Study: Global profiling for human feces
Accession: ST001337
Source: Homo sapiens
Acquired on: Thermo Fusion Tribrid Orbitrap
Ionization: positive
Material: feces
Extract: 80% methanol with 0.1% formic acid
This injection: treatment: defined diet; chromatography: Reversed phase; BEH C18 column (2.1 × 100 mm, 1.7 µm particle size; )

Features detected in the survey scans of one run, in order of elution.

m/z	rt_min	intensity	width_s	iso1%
171.0765	1.68	6.0e5	6	-
187.1554	1.68	4.6e5	4	-
181.1337	1.68	3.7e5	7	-
177.1023	1.68	2.8e5	5	-
272.1605	1.68	2.6e5	5	-
179.1180	1.68	2.5e5	5	-
201.0870	1.68	2.4e5	5	-
187.0602	1.68	1.7e5	31	-
191.0816	1.68	1.2e5	7	-
142.0864	1.70	1.3e6	11	-
256.0817	1.70	4.7e5	7	-
313.1759	1.70	2.0e5	9	-
247.1078	1.72	3.2e5	8	-
177.0659	1.72	1.7e5	6	-
250.1286	1.72	1.5e5	11	-
146.1653	1.72	1.2e5	17	-
300.1555	1.74	1.0e6	7	-
287.1238	1.74	6.7e5	17	-
232.0969	1.74	3.2e5	5	-
213.1346	1.74	2.3e5	6	-
292.1394	1.74	1.7e5	12	-
139.0949	1.74	1.3e5	6	-
212.1030	1.76	2.1e6	7	10
265.1548	1.76	9.3e5	6	-
200.1282	1.76	9.0e5	12	-
244.2021	1.76	8.3e5	6	-
219.1340	1.76	6.4e5	6	-
260.1242	1.76	3.8e5	8	-
262.1478	1.76	2.4e5	7	-
331.2340	1.76	2.0e5	8	-
107.0606	1.76	1.9e5	8	-
329.1707	1.76	1.5e5	12	-
169.0609	1.78	1.2e6	5	-
192.0656	1.78	9.3e5	5	-
190.0864	1.78	5.0e5	6	-
206.1388	1.78	3.8e5	7	-
236.1282	1.78	3.8e5	11	-
161.0922	1.78	3.3e5	6	-
174.1490	1.78	1.6e5	7	-
149.1075	1.78	1.2e5	11	-
77.9990	1.78	1.1e5	9	-
256.1293	1.80	1.3e6	7	-
222.1126	1.80	1.1e6	8	-
150.0551	1.80	1.0e6	7	-
186.1490	1.80	2.3e5	23	-
167.0929	1.80	1.3e5	21	-
212.0918	1.82	1.5e6	8	12
203.1391	1.82	1.4e6	7	-
144.0657	1.82	1.4e6	17	6
226.1187	1.82	6.9e5	10	-
147.0918	1.82	1.3e5	6	-
226.1438	1.82	1.1e5	12	-
202.0864	1.82	9.8e4	5	-
248.0918	1.84	1.0e6	7	-
274.0922	1.84	2.8e5	12	-
258.1086	1.84	1.9e5	5	-
221.0922	1.84	1.8e5	22	-
197.1003	1.84	1.8e5	16	-
96.9612	1.84	1.7e5	31	-
125.9865	1.84	1.4e5	13	-
173.0922	1.84	9.9e4	20	-
176.1283	1.86	1.1e6	7	-
273.0970	1.86	8.5e5	7	-
197.0670	1.86	4.5e5	5	-
257.1133	1.86	4.2e5	9	-
331.1864	1.86	3.5e5	6	-
263.1027	1.86	3.4e5	12	-
84.9600	1.86	2.7e5	39	-
130.1228	1.86	2.3e5	6	-
217.0708	1.86	1.4e5	13	-
280.1293	1.86	1.4e5	5	-
254.1499	1.86	1.2e5	6	-
184.1081	1.88	1.6e6	7	8
103.0392	1.88	1.5e6	80	-
141.9588	1.88	9.9e5	72	-
159.0766	1.88	8.7e5	6	-
158.9615	1.88	3.0e5	40	-
301.1508	1.88	1.7e5	7	-
163.0391	1.88	1.3e5	16	-
130.9666	1.88	9.2e4	9	-
180.1020	1.90	1.8e6	7	-
274.1762	1.90	5.0e5	7	-
259.0925	1.90	2.7e5	10	-
242.1136	1.92	1.3e6	7	-
189.1235	1.92	8.6e5	6	-
282.1337	1.92	7.4e5	15	-
216.1020	1.92	6.1e5	6	-
324.1290	1.92	4.6e5	7	-
230.1500	1.92	4.1e5	13	-
314.1711	1.92	3.1e5	9	-
326.1348	1.92	2.7e5	9	-
195.0765	1.92	2.6e5	7	-
348.1303	1.92	2.4e5	5	-
230.6419	1.92	1.2e5	6	-
118.0877	1.92	1.1e5	12	-
211.0602	1.92	1.1e5	13	-
204.0868	1.93	2.0e6	6	-
227.9954	1.93	6.2e5	9	-
170.9966	1.93	3.8e5	9	-
223.0714	1.93	2.9e5	6	-
